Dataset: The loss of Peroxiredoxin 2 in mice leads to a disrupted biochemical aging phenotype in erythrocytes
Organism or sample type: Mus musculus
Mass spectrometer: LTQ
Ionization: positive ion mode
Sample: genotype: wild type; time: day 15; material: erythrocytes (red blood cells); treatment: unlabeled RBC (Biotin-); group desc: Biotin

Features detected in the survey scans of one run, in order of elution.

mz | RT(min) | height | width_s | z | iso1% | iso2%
326.7 | 6.13 | 6.5e4 | 11 | - | - | -
785.7 | 6.13 | 6.5e4 | 4 | - | - | -
659.5 | 6.13 | 5.3e4 | 3 | 1 | 40 | -
399.3 | 6.13 | 4.9e4 | 6 | - | - | -
681.5 | 6.13 | 4.6e4 | 2 | - | - | -
323.6 | 6.13 | 4.3e4 | 9 | - | - | -
652.0 | 6.13 | 3.9e4 | 3 | - | - | -
895.5 | 6.13 | 3.0e4 | 5 | - | - | -
539.1 | 6.13 | 2.2e4 | 3 | - | - | -
915.4 | 6.13 | 2.0e4 | 4 | - | - | -
717.6 | 6.13 | 1.8e4 | 4 | - | - | -
662.3 | 6.13 | 1.7e4 | 3 | - | - | -
697.1 | 6.13 | 1.7e4 | 3 | - | - | -
289.1 | 6.13 | 1.7e4 | 5 | - | - | -
143.2 | 6.13 | 1.4e4 | 3 | - | - | -
495.4 | 6.14 | 5.6e4 | 4 | - | - | -
330.0 | 6.14 | 5.0e4 | 15 | - | - | -
842.3 | 6.14 | 4.0e4 | 3 | 1 | 79 | -
361.4 | 6.14 | 3.9e4 | 6 | - | - | -
841.1 | 6.14 | 3.8e4 | 8 | - | - | -
280.1 | 6.14 | 3.5e4 | 20 | - | - | -
428.0 | 6.14 | 3.5e4 | 5 | - | - | -
782.5 | 6.14 | 3.1e4 | 6 | 1 | 57 | -
321.5 | 6.14 | 2.8e4 | 4 | - | - | -
461.4 | 6.14 | 2.7e4 | 4 | - | - | -
821.8 | 6.14 | 2.5e4 | 4 | - | - | -
491.1 | 6.14 | 2.2e4 | 3 | - | - | -
277.1 | 6.14 | 2.0e4 | 6 | - | - | -
552.1 | 6.14 | 1.8e4 | 3 | - | - | -
621.4 | 6.14 | 1.6e4 | 3 | - | - | -
118.2 | 6.14 | 1.6e4 | 8 | - | - | -
132.2 | 6.14 | 1.4e4 | 6 | - | - | -
799.3 | 6.14 | 1.4e4 | 3 | - | - | -
644.4 | 6.14 | 1.2e4 | 4 | - | - | -
526.2 | 6.14 | 9.7e4 | 3 | - | - | -
164.1 | 6.14 | 6.9e4 | 10 | - | - | -
483.0 | 6.14 | 6.1e4 | 3 | - | - | -
209.9 | 6.14 | 4.8e4 | 5 | - | - | -
638.2 | 6.14 | 4.3e4 | 3 | - | - | -
897.7 | 6.14 | 4.3e4 | 3 | - | - | -
718.6 | 6.14 | 3.6e4 | 3 | - | - | -
838.7 | 6.14 | 3.1e4 | 4 | - | - | -
733.6 | 6.14 | 2.8e4 | 4 | - | - | -
382.3 | 6.14 | 2.8e4 | 14 | - | - | -
546.1 | 6.14 | 2.5e4 | 3 | - | - | -
480.2 | 6.14 | 2.4e4 | 8 | - | - | -
622.4 | 6.14 | 2.3e4 | 4 | - | - | -
429.0 | 6.14 | 2.2e4 | 5 | - | - | -
226.8 | 6.14 | 2.2e4 | 4 | - | - | -
317.4 | 6.14 | 1.7e4 | 5 | - | - | -
886.4 | 6.14 | 1.4e4 | 5 | - | - | -
330.8 | 6.15 | 7.0e4 | 5 | - | - | -
191.1 | 6.15 | 3.7e4 | 16 | - | - | -
719.8 | 6.15 | 3.4e4 | 2 | - | - | -
343.7 | 6.15 | 2.4e4 | 3 | - | - | -
342.3 | 6.15 | 2.3e4 | 2 | - | - | -
682.6 | 6.15 | 2.3e4 | 5 | - | - | -
487.6 | 6.15 | 1.9e4 | 4 | - | - | -
759.8 | 6.15 | 1.6e4 | 3 | - | - | -
637.4 | 6.16 | 5.0e4 | 4 | - | - | -
615.6 | 6.16 | 4.6e4 | 2 | 1 | 58 | -
219.0 | 6.16 | 3.6e4 | 18 | - | - | -
844.3 | 6.16 | 3.4e4 | 9 | - | - | -
489.3 | 6.16 | 3.3e4 | 6 | - | - | -
220.9 | 6.16 | 2.7e4 | 4 | - | - | -
236.1 | 6.16 | 2.5e4 | 6 | - | - | -
328.0 | 6.16 | 2.3e4 | 5 | - | - | -
664.5 | 6.16 | 2.3e4 | 5 | - | - | -
339.3 | 6.16 | 1.9e4 | 4 | - | - | -
363.3 | 6.16 | 1.6e4 | 2 | - | - | -
312.4 | 6.16 | 8.2e4 | 2 | - | - | -
467.0 | 6.16 | 5.4e4 | 2 | - | - | -
304.4 | 6.16 | 5.2e4 | 2 | - | - | -
224.0 | 6.16 | 5.1e4 | 32 | - | - | -
593.5 | 6.16 | 4.2e4 | 3 | - | - | -
313.3 | 6.16 | 4.2e4 | 5 | - | - | -
436.4 | 6.16 | 4.2e4 | 5 | - | - | -
722.8 | 6.16 | 3.4e4 | 5 | - | - | -
403.4 | 6.16 | 3.2e4 | 2 | - | - | -
567.5 | 6.16 | 3.0e4 | 4 | - | - | -
784.6 | 6.16 | 2.8e4 | 3 | - | - | -
888.6 | 6.16 | 2.8e4 | 8 | - | - | -
239.2 | 6.16 | 2.8e4 | 10 | - | - | -
705.4 | 6.16 | 2.7e4 | 4 | - | - | -
525.2 | 6.16 | 2.6e4 | 3 | - | - | -
531.5 | 6.16 | 2.5e4 | 6 | - | - | -
901.4 | 6.16 | 2.4e4 | 3 | - | - | -
470.1 | 6.16 | 2.4e4 | 6 | - | - | -
926.5 | 6.16 | 2.1e4 | 4 | - | - | -
292.9 | 6.16 | 2.1e4 | 3 | - | - | -
249.1 | 6.16 | 1.7e4 | 14 | - | - | -
686.2 | 6.16 | 1.4e4 | 5 | - | - | -
204.1 | 6.17 | 9.9e4 | 2 | - | - | -
611.2 | 6.17 | 7.5e4 | 5 | - | - | -
800.7 | 6.17 | 5.9e4 | 5 | - | - | -
556.2 | 6.17 | 5.7e4 | 2 | - | - | -
302.1 | 6.17 | 5.4e4 | 4 | - | - | -
510.0 | 6.17 | 5.3e4 | 6 | - | - | -
820.0 | 6.17 | 5.1e4 | 3 | - | - | -
837.9 | 6.17 | 4.7e4 | 1 | - | - | -
428.3 | 6.17 | 4.6e4 | 4 | - | - | -
609.5 | 6.17 | 4.5e4 | 4 | - | - | -
405.1 | 6.17 | 4.5e4 | 5 | - | - | -
889.3 | 6.17 | 4.4e4 | 2 | 1 | 47 | -
816.6 | 6.17 | 4.4e4 | 5 | - | - | -
840.5 | 6.17 | 4.2e4 | 11 | - | - | -
104.2 | 6.17 | 4.1e4 | 4 | - | - | -
404.5 | 6.17 | 4.1e4 | 4 | - | - | -
872.4 | 6.17 | 3.9e4 | 3 | 1 | 58 | -
848.3 | 6.17 | 3.5e4 | 4 | - | - | -
870.1 | 6.17 | 3.3e4 | 2 | - | - | -
490.5 | 6.17 | 3.1e4 | 2 | - | - | -
511.2 | 6.17 | 3.1e4 | 3 | - | - | -
519.3 | 6.17 | 3.0e4 | 4 | - | - | -
677.3 | 6.17 | 2.9e4 | 4 | - | - | -
491.7 | 6.17 | 2.9e4 | 8 | - | - | -
508.5 | 6.17 | 2.9e4 | 4 | - | - | -
730.6 | 6.17 | 2.8e4 | 6 | - | - | -
336.4 | 6.17 | 2.7e4 | 4 | - | - | -
533.4 | 6.17 | 2.7e4 | 6 | - | - | -
626.8 | 6.17 | 2.5e4 | 6 | - | - | -
740.5 | 6.17 | 2.5e4 | 4 | - | - | -
723.2 | 6.17 | 2.4e4 | 3 | - | - | -
320.8 | 6.17 | 2.4e4 | 5 | - | - | -
630.6 | 6.17 | 2.4e4 | 4 | - | - | -
341.4 | 6.17 | 1.7e4 | 2 | - | - | -
618.3 | 6.17 | 1.2e4 | 2 | - | - | -
801.7 | 6.18 | 9.2e4 | 4 | - | - | -
200.1 | 6.18 | 8.1e4 | 31 | - | - | -
183.1 | 6.18 | 4.9e4 | 30 | - | - | -
427.1 | 6.18 | 4.7e4 | 8 | - | - | -
400.3 | 6.18 | 4.4e4 | 3 | - | - | -
799.8 | 6.18 | 4.1e4 | 4 | - | - | -
226.3 | 6.18 | 3.7e4 | 9 | - | - | -
252.1 | 6.18 | 2.9e4 | 9 | - | - | -
710.4 | 6.18 | 2.8e4 | 2 | - | - | -
222.1 | 6.18 | 2.8e4 | 12 | - | - | -
162.2 | 6.18 | 2.7e4 | 2 | - | - | -
604.9 | 6.18 | 2.6e4 | 2 | - | - | -
554.3 | 6.18 | 2.4e4 | 4 | - | - | -
481.3 | 6.18 | 2.4e4 | 4 | - | - | -
773.6 | 6.18 | 2.4e4 | 6 | - | - | -
752.4 | 6.18 | 2.2e4 | 3 | - | - | -
543.8 | 6.18 | 2.2e4 | 7 | - | - | -
713.0 | 6.18 | 2.1e4 | 4 | - | - | -
564.5 | 6.18 | 2.0e4 | 4 | - | - | -
568.3 | 6.18 | 1.9e4 | 5 | - | - | -
472.0 | 6.18 | 1.8e4 | 4 | - | - | -
310.4 | 6.18 | 1.8e4 | 7 | - | - | -
583.5 | 6.18 | 1.8e4 | 5 | - | - | -
555.8 | 6.18 | 1.8e4 | 4 | - | - | -
159.2 | 6.18 | 1.6e4 | 9 | - | - | -
582.5 | 6.18 | 1.3e4 | 3 | - | - | -
742.6 | 6.18 | 1.1e4 | 2 | - | - | -
414.1 | 6.18 | 7.5e4 | 6 | - | - | -
304.8 | 6.18 | 5.6e4 | 6 | - | - | -
527.2 | 6.18 | 5.5e4 | 6 | - | - | -
549.5 | 6.18 | 5.4e4 | 2 | - | - | -
524.7 | 6.18 | 5.3e4 | 3 | - | - | -
746.5 | 6.18 | 4.2e4 | 7 | - | - | -
393.2 | 6.18 | 4.0e4 | 16 | - | - | -
504.4 | 6.18 | 3.9e4 | 7 | - | - | -
337.1 | 6.18 | 3.9e4 | 4 | - | - | -
318.0 | 6.18 | 3.7e4 | 2 | - | - | -
747.4 | 6.18 | 3.7e4 | 3 | 1 | 71 | -
362.2 | 6.18 | 3.4e4 | 11 | - | - | -
340.4 | 6.18 | 3.4e4 | 6 | - | - | -
416.2 | 6.18 | 3.3e4 | 13 | - | - | -
308.2 | 6.18 | 3.3e4 | 8 | - | - | -
227.1 | 6.18 | 3.3e4 | 7 | - | - | -
309.0 | 6.18 | 3.1e4 | 5 | - | - | -
315.1 | 6.18 | 3.0e4 | 6 | - | - | -
608.3 | 6.18 | 2.9e4 | 4 | - | - | -
385.5 | 6.18 | 2.4e4 | 2 | - | - | -
879.8 | 6.18 | 2.3e4 | 4 | - | - | -
748.2 | 6.18 | 2.3e4 | 2 | - | - | -
334.2 | 6.18 | 2.2e4 | 2 | - | - | -
728.4 | 6.18 | 2.2e4 | 9 | - | - | -
258.2 | 6.18 | 2.1e4 | 8 | - | - | -
792.4 | 6.18 | 2.1e4 | 3 | - | - | -
319.9 | 6.18 | 2.0e4 | 4 | - | - | -
448.5 | 6.18 | 2.0e4 | 2 | - | - | -
737.6 | 6.18 | 1.9e4 | 2 | - | - | -
925.4 | 6.18 | 1.6e4 | 8 | - | - | -
827.5 | 6.19 | 7.7e4 | 3 | - | - | -
407.5 | 6.19 | 7.7e4 | 10 | - | - | -
306.4 | 6.19 | 6.3e4 | 2 | - | - | -
528.3 | 6.19 | 4.6e4 | 16 | - | - | -
571.3 | 6.19 | 4.3e4 | 3 | - | - | -
383.4 | 6.19 | 4.3e4 | 11 | - | - | -
582.9 | 6.19 | 3.6e4 | 3 | - | - | -
700.5 | 6.19 | 3.6e4 | 4 | - | - | -
414.5 | 6.19 | 3.2e4 | 4 | - | - | -
301.2 | 6.19 | 3.2e4 | 3 | - | - | -
215.1 | 6.19 | 3.1e4 | 4 | - | - | -
532.2 | 6.19 | 3.0e4 | 4 | - | - | -
213.1 | 6.19 | 2.9e4 | 8 | - | - | -
381.3 | 6.19 | 2.1e4 | 12 | - | - | -
640.6 | 6.19 | 2.1e4 | 4 | - | - | -
340.7 | 6.19 | 1.9e4 | 4 | - | - | -
594.6 | 6.19 | 1.7e4 | 5 | - | - | -
248.2 | 6.19 | 1.6e4 | 11 | - | - | -
765.0 | 6.19 | 1.2e4 | 2 | - | - | -
802.6 | 6.20 | 8.3e4 | 5 | - | - | -
408.8 | 6.20 | 6.2e4 | 6 | - | - | -
757.6 | 6.20 | 5.5e4 | 4 | 1 | 55 | -
364.5 | 6.20 | 5.2e4 | 3 | - | - | -
506.4 | 6.20 | 4.8e4 | 5 | - | - | -
800.4 | 6.20 | 4.5e4 | 4 | - | - | -
356.3 | 6.20 | 4.0e4 | 12 | - | - | -
406.5 | 6.20 | 3.8e4 | 6 | - | - | -
529.1 | 6.20 | 3.5e4 | 3 | - | - | -
379.4 | 6.20 | 3.4e4 | 4 | - | - | -
189.0 | 6.20 | 3.3e4 | 11 | - | - | -
475.3 | 6.20 | 2.9e4 | 5 | - | - | -
542.3 | 6.20 | 2.9e4 | 7 | - | - | -
734.5 | 6.20 | 2.5e4 | 2 | - | - | -
660.5 | 6.20 | 2.5e4 | 2 | 1 | 67 | -
574.2 | 6.20 | 2.4e4 | 9 | - | - | -
388.6 | 6.20 | 2.3e4 | 4 | - | - | -
466.4 | 6.20 | 1.9e4 | 8 | - | - | -
559.1 | 6.20 | 1.9e4 | 3 | - | - | -
572.6 | 6.20 | 1.7e4 | 6 | - | - | -
158.2 | 6.20 | 1.7e4 | 4 | - | - | -
338.3 | 6.20 | 9.1e4 | 3 | 1 | 27 | -
163.1 | 6.20 | 8.8e4 | 30 | - | - | -
838.6 | 6.20 | 4.2e4 | 2 | - | - | -
507.5 | 6.20 | 3.4e4 | 4 | - | - | -
785.3 | 6.20 | 3.1e4 | 3 | - | - | -
263.1 | 6.20 | 3.1e4 | 2 | - | - | -
530.4 | 6.20 | 3.1e4 | 8 | - | - | -
489.6 | 6.20 | 2.8e4 | 10 | - | - | -
870.4 | 6.20 | 2.6e4 | 5 | - | - | -
497.2 | 6.20 | 2.6e4 | 9 | - | - | -
499.3 | 6.20 | 1.9e4 | 7 | - | - | -
736.8 | 6.20 | 1.9e4 | 3 | - | - | -
689.4 | 6.21 | 7.6e4 | 4 | 1 | 59 | 23
832.1 | 6.21 | 6.4e4 | 3 | - | - | -
665.7 | 6.21 | 6.4e4 | 3 | - | - | -
307.1 | 6.21 | 6.3e4 | 8 | - | - | -
495.1 | 6.21 | 5.2e4 | 5 | - | - | -
671.6 | 6.21 | 4.6e4 | 3 | - | - | -
505.3 | 6.21 | 4.4e4 | 8 | - | - | -
672.5 | 6.21 | 3.7e4 | 2 | - | - | -
778.5 | 6.21 | 3.5e4 | 4 | - | - | -
386.7 | 6.21 | 3.3e4 | 4 | - | - | -
387.4 | 6.21 | 3.2e4 | 6 | - | - | -
903.6 | 6.21 | 2.9e4 | 4 | - | - | -
316.1 | 6.21 | 2.4e4 | 4 | - | - | -
242.0 | 6.21 | 2.4e4 | 7 | - | - | -
282.2 | 6.21 | 2.4e4 | 13 | - | - | -
614.3 | 6.21 | 2.4e4 | 6 | - | - | -
791.7 | 6.21 | 2.3e4 | 4 | - | - | -
901.7 | 6.21 | 2.2e4 | 3 | - | - | -
517.5 | 6.21 | 2.1e4 | 5 | - | - | -
371.3 | 6.21 | 2.0e4 | 6 | - | - | -
663.4 | 6.21 | 2.0e4 | 6 | - | - | -
372.4 | 6.21 | 1.9e4 | 11 | - | - | -
336.2 | 6.21 | 1.9e4 | 2 | - | - | -
380.4 | 6.21 | 1.8e4 | 4 | - | - | -
654.7 | 6.21 | 1.5e4 | 6 | - | - | -
696.3 | 6.21 | 1.2e4 | 2 | - | - | -
138.2 | 6.21 | 1.2e4 | 2 | - | - | -
440.2 | 6.22 | 7.1e4 | 5 | - | - | -
392.1 | 6.22 | 6.9e4 | 9 | - | - | -
479.2 | 6.22 | 6.2e4 | 9 | - | - | -
212.1 | 6.22 | 4.1e4 | 18 | - | - | -
839.5 | 6.22 | 4.0e4 | 6 | - | - | -
295.1 | 6.22 | 3.8e4 | 16 | - | - | -
380.0 | 6.22 | 3.8e4 | 2 | - | - | -
384.4 | 6.22 | 3.7e4 | 5 | - | - | -
899.6 | 6.22 | 3.5e4 | 3 | 1 | 88 | -
552.6 | 6.22 | 3.2e4 | 4 | - | - | -
533.5 | 6.22 | 3.0e4 | 4 | - | - | -
928.6 | 6.22 | 2.8e4 | 2 | - | - | -
954.0 | 6.22 | 2.8e4 | 4 | - | - | -
314.1 | 6.22 | 2.6e4 | 6 | - | - | -
459.3 | 6.22 | 2.5e4 | 3 | - | - | -
386.4 | 6.22 | 2.4e4 | 8 | - | - | -
228.2 | 6.22 | 2.3e4 | 2 | - | - | -
657.3 | 6.22 | 1.9e4 | 2 | - | - | -
279.1 | 6.22 | 7.1e4 | 10 | - | - | -
217.1 | 6.22 | 6.5e4 | 2 | - | - | -
756.5 | 6.22 | 6.0e4 | 5 | - | - | -
234.1 | 6.22 | 5.9e4 | 18 | - | - | -
438.3 | 6.22 | 4.9e4 | 2 | - | - | -
874.5 | 6.22 | 4.5e4 | 4 | 1 | 78 | -
803.5 | 6.22 | 4.4e4 | 3 | - | - | -
482.0 | 6.22 | 4.3e4 | 4 | - | - | -
273.1 | 6.22 | 4.3e4 | 2 | - | - | -
320.4 | 6.22 | 4.1e4 | 4 | - | - | -
218.2 | 6.22 | 3.7e4 | 20 | - | - | -
332.2 | 6.22 | 3.6e4 | 7 | - | - | -
235.1 | 6.22 | 3.5e4 | 11 | - | - | -
524.2 | 6.22 | 3.2e4 | 6 | - | - | -
849.7 | 6.22 | 3.2e4 | 7 | - | - | -
244.2 | 6.22 | 3.0e4 | 4 | - | - | -
523.3 | 6.22 | 2.9e4 | 3 | - | - | -
352.3 | 6.22 | 2.8e4 | 3 | - | - | -
237.1 | 6.22 | 2.8e4 | 22 | - | - | -
496.6 | 6.22 | 2.7e4 | 4 | - | - | -
240.2 | 6.22 | 2.7e4 | 10 | - | - | -
799.4 | 6.22 | 2.6e4 | 3 | - | - | -
285.2 | 6.22 | 2.5e4 | 9 | - | - | -
317.1 | 6.22 | 2.5e4 | 4 | - | - | -
517.0 | 6.22 | 2.5e4 | 2 | - | - | -
267.1 | 6.22 | 2.4e4 | 14 | - | - | -
247.1 | 6.22 | 2.4e4 | 8 | - | - | -
846.7 | 6.22 | 2.2e4 | 4 | - | - | -
346.3 | 6.22 | 2.1e4 | 4 | - | - | -
761.7 | 6.22 | 2.1e4 | 4 | - | - | -
335.2 | 6.22 | 2.1e4 | 8 | - | - | -
492.9 | 6.22 | 2.1e4 | 5 | - | - | -
868.1 | 6.22 | 2.1e4 | 4 | - | - | -
357.3 | 6.22 | 2.0e4 | 7 | - | - | -
724.0 | 6.22 | 2.0e4 | 5 | - | - | -
491.0 | 6.22 | 2.0e4 | 5 | - | - | -
845.1 | 6.22 | 1.6e4 | 6 | - | - | -
476.5 | 6.22 | 1.5e4 | 5 | - | - | -
145.1 | 6.22 | 1.3e4 | 4 | - | - | -
431.4 | 6.23 | 8.5e4 | 3 | - | - | -
375.3 | 6.23 | 7.9e4 | 5 | - | - | -
445.3 | 6.23 | 7.6e4 | 4 | 1 | 44 | -
832.6 | 6.23 | 7.5e4 | 8 | - | - | -
888.2 | 6.23 | 5.8e4 | 4 | 1 | 48 | -
223.1 | 6.23 | 5.7e4 | 30 | - | - | -
294.0 | 6.23 | 4.7e4 | 5 | - | - | -
390.5 | 6.23 | 4.5e4 | 7 | - | - | -
415.3 | 6.23 | 4.3e4 | 4 | - | - | -
268.2 | 6.23 | 4.1e4 | 6 | - | - | -
745.7 | 6.23 | 3.7e4 | 9 | - | - | -
296.3 | 6.23 | 3.6e4 | 8 | - | - | -
449.5 | 6.23 | 3.6e4 | 9 | - | - | -
507.3 | 6.23 | 3.4e4 | 11 | - | - | -
463.4 | 6.23 | 3.3e4 | 3 | - | - | -
367.3 | 6.23 | 3.1e4 | 6 | - | - | -
333.1 | 6.23 | 3.1e4 | 3 | - | - | -
100.2 | 6.23 | 3.1e4 | 47 | - | - | -
877.6 | 6.23 | 3.0e4 | 3 | - | - | -
389.2 | 6.23 | 2.9e4 | 5 | - | - | -
914.4 | 6.23 | 2.9e4 | 5 | - | - | -
300.1 | 6.23 | 2.6e4 | 20 | - | - | -
261.2 | 6.23 | 2.5e4 | 7 | - | - | -
887.1 | 6.23 | 2.4e4 | 4 | - | - | -
250.1 | 6.23 | 2.4e4 | 6 | - | - | -
369.4 | 6.23 | 2.3e4 | 6 | - | - | -
618.7 | 6.23 | 2.0e4 | 3 | - | - | -
741.5 | 6.23 | 2.0e4 | 2 | - | - | -
538.1 | 6.23 | 1.9e4 | 10 | - | - | -
702.3 | 6.23 | 1.8e4 | 4 | - | - | -
600.0 | 6.23 | 1.7e4 | 5 | - | - | -
717.2 | 6.23 | 1.7e4 | 4 | - | - | -
472.4 | 6.23 | 1.6e4 | 2 | - | - | -
751.9 | 6.23 | 1.2e4 | 3 | - | - | -
809.5 | 6.24 | 9.7e4 | 4 | - | - | -
447.4 | 6.24 | 5.7e4 | 6 | - | - | -
330.6 | 6.24 | 5.0e4 | 5 | - | - | -
739.7 | 6.24 | 3.4e4 | 2 | - | - | -
311.3 | 6.24 | 3.2e4 | 10 | - | - | -
437.7 | 6.24 | 3.2e4 | 6 | - | - | -
284.2 | 6.24 | 3.0e4 | 6 | - | - | -
841.8 | 6.24 | 3.0e4 | 3 | - | - | -
301.3 | 6.24 | 3.0e4 | 4 | - | - | -
477.3 | 6.24 | 2.9e4 | 3 | - | - | -
687.2 | 6.24 | 2.7e4 | 6 | - | - | -
305.9 | 6.24 | 2.7e4 | 7 | - | - | -
461.4 | 6.24 | 2.5e4 | 5 | - | - | -
572.3 | 6.24 | 2.4e4 | 5 | - | - | -
771.2 | 6.24 | 2.4e4 | 2 | - | - | -
798.8 | 6.24 | 2.3e4 | 3 | - | - | -
522.6 | 6.24 | 2.2e4 | 6 | - | - | -
277.1 | 6.24 | 2.1e4 | 5 | - | - | -
310.0 | 6.24 | 2.1e4 | 2 | - | - | -
123.2 | 6.24 | 1.7e4 | 3 | - | - | -
685.1 | 6.24 | 1.6e4 | 4 | - | - | -
675.5 | 6.24 | 1.4e4 | 4 | - | - | -
906.6 | 6.24 | 1.4e4 | 3 | - | - | -
438.7 | 6.24 | 8.9e4 | 3 | - | - | -
862.9 | 6.24 | 6.0e4 | 3 | 1 | 57 | -
861.4 | 6.24 | 4.5e4 | 4 | 1 | 71 | -
498.1 | 6.24 | 4.1e4 | 4 | - | - | -
450.2 | 6.24 | 4.0e4 | 5 | - | - | -
377.3 | 6.24 | 3.2e4 | 4 | - | - | -
915.6 | 6.24 | 3.1e4 | 4 | - | - | -
866.4 | 6.24 | 3.0e4 | 6 | 1 | 75 | -
319.0 | 6.24 | 2.9e4 | 7 | - | - | -
270.2 | 6.24 | 2.6e4 | 14 | - | - | -
535.3 | 6.24 | 2.5e4 | 3 | - | - | -
646.2 | 6.24 | 2.3e4 | 4 | - | - | -
388.2 | 6.24 | 2.1e4 | 4 | - | - | -
500.0 | 6.24 | 2.1e4 | 5 | - | - | -
266.2 | 6.24 | 1.9e4 | 5 | - | - | -
891.7 | 6.24 | 1.9e4 | 3 | - | - | -
471.4 | 6.24 | 1.9e4 | 5 | - | - | -
776.4 | 6.24 | 1.7e4 | 5 | - | - | -
553.5 | 6.24 | 1.6e4 | 2 | - | - | -
631.0 | 6.24 | 1.4e4 | 4 | - | - | -
738.2 | 6.24 | 1.3e4 | 3 | - | - | -
519.3 | 6.25 | 6.9e4 | 3 | 1 | 49 | -
282.9 | 6.25 | 4.7e4 | 5 | - | - | -
